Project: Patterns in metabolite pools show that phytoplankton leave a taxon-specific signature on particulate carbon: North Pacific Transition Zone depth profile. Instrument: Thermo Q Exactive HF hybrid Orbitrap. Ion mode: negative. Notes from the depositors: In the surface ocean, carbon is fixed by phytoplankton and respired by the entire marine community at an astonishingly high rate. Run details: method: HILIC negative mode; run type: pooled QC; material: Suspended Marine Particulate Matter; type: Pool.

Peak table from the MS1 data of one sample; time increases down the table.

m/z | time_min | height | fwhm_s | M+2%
157.908 | 10.94 | 1.4e5 | 11 | -
443.991 | 10.94 | 1.1e5 | 8 | -
480.659 | 10.94 | 1.0e5 | 13 | -
154.017 | 10.94 | 8.4e4 | 11 | -
678.998 | 10.94 | 7.7e4 | 23 | -
588.661 | 10.94 | 7.5e4 | 10 | -
695.002 | 10.94 | 7.3e4 | 11 | -
587.330 | 10.94 | 6.6e4 | 14 | -
639.668 | 10.94 | 5.8e4 | 13 | -
412.982 | 10.94 | 5.6e4 | 22 | -
408.656 | 10.94 | 5.2e4 | 10 | -
679.663 | 10.94 | 4.6e4 | 13 | -
872.677 | 10.94 | 4.4e4 | 14 | -
787.667 | 10.94 | 4.1e4 | 10 | -
748.338 | 10.94 | 3.9e4 | 11 | -
150.860 | 10.94 | 3.9e4 | 11 | -
540.498 | 10.94 | 3.6e4 | 22 | -
625.328 | 10.94 | 3.4e4 | 12 | -
731.502 | 10.94 | 3.3e4 | 7 | -
494.485 | 10.94 | 3.1e4 | 12 | -
551.660 | 10.94 | 2.3e4 | 5 | -
70.934 | 10.94 | 2.2e4 | 17 | -
838.008 | 10.96 | 3.8e5 | 17 | -
696.000 | 10.96 | 2.9e5 | 15 | -
383.485 | 10.96 | 2.8e5 | 25 | -
426.324 | 10.96 | 1.4e5 | 7 | -
835.346 | 10.96 | 1.3e5 | 13 | -
766.670 | 10.96 | 1.2e5 | 10 | -
276.480 | 10.96 | 1.2e5 | 15 | -
697.997 | 10.96 | 1.1e5 | 14 | -
428.986 | 10.96 | 1.0e5 | 13 | -
550.664 | 10.96 | 9.9e4 | 11 | -
482.655 | 10.96 | 8.2e4 | 8 | -
425.658 | 10.96 | 7.7e4 | 13 | -
768.002 | 10.96 | 7.5e4 | 16 | -
587.996 | 10.96 | 6.8e4 | 14 | -
841.003 | 10.96 | 6.7e4 | 24 | -
479.327 | 10.96 | 6.6e4 | 10 | -
605.663 | 10.96 | 6.5e4 | 12 | -
728.673 | 10.96 | 6.3e4 | 16 | -
464.322 | 10.96 | 5.5e4 | 7 | -
555.323 | 10.96 | 5.5e4 | 10 | -
749.002 | 10.96 | 5.3e4 | 10 | -
329.982 | 10.96 | 4.8e4 | 23 | -
535.657 | 10.96 | 4.7e4 | 9 | -
749.667 | 10.96 | 3.9e4 | 16 | -
817.676 | 10.96 | 3.8e4 | 15 | -
130.860 | 10.96 | 3.6e4 | 10 | -
143.969 | 10.96 | 3.5e4 | 20 | -
392.985 | 10.96 | 3.3e4 | 9 | -
875.340 | 10.96 | 3.1e4 | 5 | -
383.984 | 10.96 | 2.8e4 | 7 | -
467.983 | 10.96 | 2.5e4 | 14 | -
409.987 | 10.97 | 4.4e5 | 34 | -
498.992 | 10.97 | 4.1e5 | 13 | 49
694.669 | 10.97 | 3.7e5 | 14 | -
407.990 | 10.97 | 3.2e5 | 28 | -
515.994 | 10.97 | 3.1e5 | 26 | 98
836.011 | 10.97 | 2.9e5 | 17 | -
500.323 | 10.97 | 2.9e5 | 12 | -
696.666 | 10.97 | 2.4e5 | 15 | -
839.340 | 10.97 | 1.6e5 | 16 | -
785.004 | 10.97 | 1.5e5 | 19 | -
427.655 | 10.97 | 1.4e5 | 13 | -
552.661 | 10.97 | 1.4e5 | 12 | -
551.330 | 10.97 | 1.4e5 | 12 | 92
659.999 | 10.97 | 1.3e5 | 13 | -
515.328 | 10.97 | 1.3e5 | 12 | -
783.673 | 10.97 | 1.2e5 | 13 | -
782.342 | 10.97 | 1.1e5 | 10 | -
677.001 | 10.97 | 1.1e5 | 16 | -
837.508 | 10.97 | 1.1e5 | 10 | -
385.482 | 10.97 | 1.0e5 | 24 | -
802.673 | 10.97 | 1.0e5 | 14 | -
553.992 | 10.97 | 1.0e5 | 10 | -
803.338 | 10.97 | 1.0e5 | 13 | -
658.002 | 10.97 | 1.0e5 | 12 | -
838.507 | 10.97 | 9.8e4 | 11 | -
660.665 | 10.97 | 9.4e4 | 14 | -
479.993 | 10.97 | 9.4e4 | 10 | -
800.676 | 10.97 | 9.2e4 | 14 | -
764.674 | 10.97 | 8.7e4 | 12 | -
642.996 | 10.97 | 8.3e4 | 9 | -
765.340 | 10.97 | 8.3e4 | 14 | -
410.653 | 10.97 | 7.8e4 | 10 | -
731.336 | 10.97 | 7.5e4 | 15 | -
461.658 | 10.97 | 7.2e4 | 6 | -
483.321 | 10.97 | 6.5e4 | 7 | -
842.001 | 10.97 | 6.0e4 | 9 | -
589.327 | 10.97 | 5.8e4 | 9 | -
554.658 | 10.97 | 5.5e4 | 13 | -
624.664 | 10.97 | 5.4e4 | 11 | -
764.007 | 10.97 | 5.3e4 | 15 | -
360.978 | 10.97 | 5.1e4 | 36 | -
733.332 | 10.97 | 5.1e4 | 16 | -
391.654 | 10.97 | 4.7e4 | 10 | -
747.672 | 10.97 | 4.4e4 | 9 | -
799.344 | 10.97 | 4.2e4 | 14 | -
769.334 | 10.97 | 4.2e4 | 9 | -
705.000 | 10.97 | 3.8e4 | 15 | -
763.343 | 10.97 | 3.2e4 | 13 | -
770.000 | 10.97 | 3.0e4 | 13 | -
694.003 | 10.99 | 3.1e5 | 14 | -
497.661 | 10.99 | 2.7e5 | 13 | -
693.337 | 10.99 | 2.5e5 | 15 | -
496.995 | 10.99 | 2.3e5 | 11 | -
697.332 | 10.99 | 2.0e5 | 13 | -
516.660 | 10.99 | 1.5e5 | 14 | -
426.989 | 10.99 | 1.4e5 | 11 | -
802.006 | 10.99 | 1.3e5 | 11 | -
444.657 | 10.99 | 1.2e5 | 11 | -
446.654 | 10.99 | 1.0e5 | 12 | -
326.488 | 10.99 | 1.0e5 | 22 | -
692.006 | 10.99 | 9.7e4 | 12 | -
463.656 | 10.99 | 8.5e4 | 10 | -
729.338 | 10.99 | 8.5e4 | 8 | -
429.652 | 10.99 | 7.8e4 | 11 | -
409.321 | 10.99 | 6.8e4 | 13 | -
604.999 | 10.99 | 6.8e4 | 8 | -
443.326 | 10.99 | 6.4e4 | 10 | -
430.317 | 10.99 | 6.3e4 | 11 | -
623.331 | 10.99 | 6.3e4 | 16 | -
433.493 | 10.99 | 6.2e4 | 15 | -
411.318 | 10.99 | 5.9e4 | 9 | -
732.667 | 10.99 | 5.9e4 | 15 | -
819.009 | 10.99 | 5.7e4 | 14 | -
818.344 | 10.99 | 5.6e4 | 13 | -
607.661 | 10.99 | 4.4e4 | 10 | -
873.343 | 10.99 | 3.8e4 | 13 | -
639.002 | 10.99 | 3.6e4 | 16 | -
464.487 | 10.99 | 3.5e4 | 14 | -
150.854 | 10.99 | 2.5e4 | 7 | -
442.660 | 10.99 | 2.3e4 | 8 | -
788.333 | 10.99 | 2.3e4 | 8 | -
603.001 | 10.99 | 1.7e4 | 6 | -
498.326 | 11.01 | 4.1e5 | 12 | -
496.329 | 11.01 | 1.1e5 | 6 | -
501.655 | 11.01 | 9.5e4 | 12 | -
380.490 | 11.01 | 8.3e4 | 22 | -
518.657 | 11.01 | 8.2e4 | 11 | -
462.325 | 11.01 | 8.1e4 | 9 | -
300.985 | 11.01 | 7.9e4 | 27 | -
502.320 | 11.01 | 6.7e4 | 11 | -
604.332 | 11.01 | 5.9e4 | 13 | -
643.662 | 11.01 | 5.8e4 | 12 | -
345.131 | 11.01 | 5.6e4 | 6 | -
500.656 | 11.01 | 5.6e4 | 10 | -
589.993 | 11.01 | 5.0e4 | 14 | -
821.005 | 11.01 | 4.5e4 | 16 | -
495.663 | 11.01 | 4.4e4 | 13 | -
465.653 | 11.01 | 4.3e4 | 10 | -
733.998 | 11.01 | 3.9e4 | 6 | -
603.667 | 11.01 | 3.3e4 | 15 | -
755.506 | 11.01 | 3.2e4 | 6 | -
129.940 | 11.01 | 3.0e4 | 38 | -
465.486 | 11.01 | 2.0e4 | 6 | -
382.487 | 11.02 | 2.5e5 | 22 | -
353.988 | 11.02 | 2.1e5 | 23 | -
437.487 | 11.02 | 2.0e5 | 24 | -
302.981 | 11.02 | 1.6e5 | 22 | -
352.990 | 11.02 | 1.4e5 | 32 | -
661.330 | 11.02 | 8.4e4 | 13 | -
606.996 | 11.02 | 8.2e4 | 6 | -
640.333 | 11.02 | 8.1e4 | 15 | -
359.979 | 11.02 | 7.8e4 | 21 | -
275.481 | 11.02 | 7.8e4 | 22 | -
786.335 | 11.02 | 7.1e4 | 12 | -
406.991 | 11.02 | 6.5e4 | 25 | -
493.486 | 11.02 | 6.3e4 | 18 | -
519.322 | 11.02 | 6.0e4 | 6 | -
277.479 | 11.02 | 5.8e4 | 23 | -
841.336 | 11.02 | 5.5e4 | 11 | -
728.006 | 11.02 | 5.1e4 | 20 | -
447.986 | 11.02 | 5.0e4 | 10 | -
839.671 | 11.02 | 4.1e4 | 14 | -
674.339 | 11.02 | 3.5e4 | 15 | -
356.484 | 11.02 | 3.4e4 | 12 | -
536.325 | 11.02 | 3.4e4 | 15 | -
730.504 | 11.02 | 2.9e4 | 13 | -
520.987 | 11.02 | 2.9e4 | 20 | -
660.332 | 11.02 | 2.9e4 | 6 | -
601.490 | 11.02 | 2.2e4 | 6 | -
72.953 | 11.02 | 1.9e4 | 6 | -
135.029 | 11.04 | 2.2e5 | 10 | -
146.966 | 11.04 | 1.4e5 | 33 | -
434.491 | 11.04 | 1.2e5 | 20 | -
487.495 | 11.04 | 1.1e5 | 26 | -
641.666 | 11.04 | 9.9e4 | 12 | -
840.670 | 11.04 | 9.2e4 | 15 | -
874.009 | 11.04 | 4.5e4 | 10 | -
118.050 | 11.04 | 4.4e4 | 5 | -
662.662 | 11.04 | 3.7e4 | 14 | -
141.972 | 11.04 | 3.4e4 | 37 | -
461.992 | 11.05 | 3.0e5 | 25 | -
491.489 | 11.05 | 2.1e5 | 23 | -
571.992 | 11.05 | 9.1e4 | 5 | -
594.501 | 11.05 | 8.1e4 | 6 | -
767.337 | 11.05 | 7.8e4 | 15 | -
784.006 | 11.05 | 7.7e4 | 8 | -
333.478 | 11.05 | 7.5e4 | 4 | -
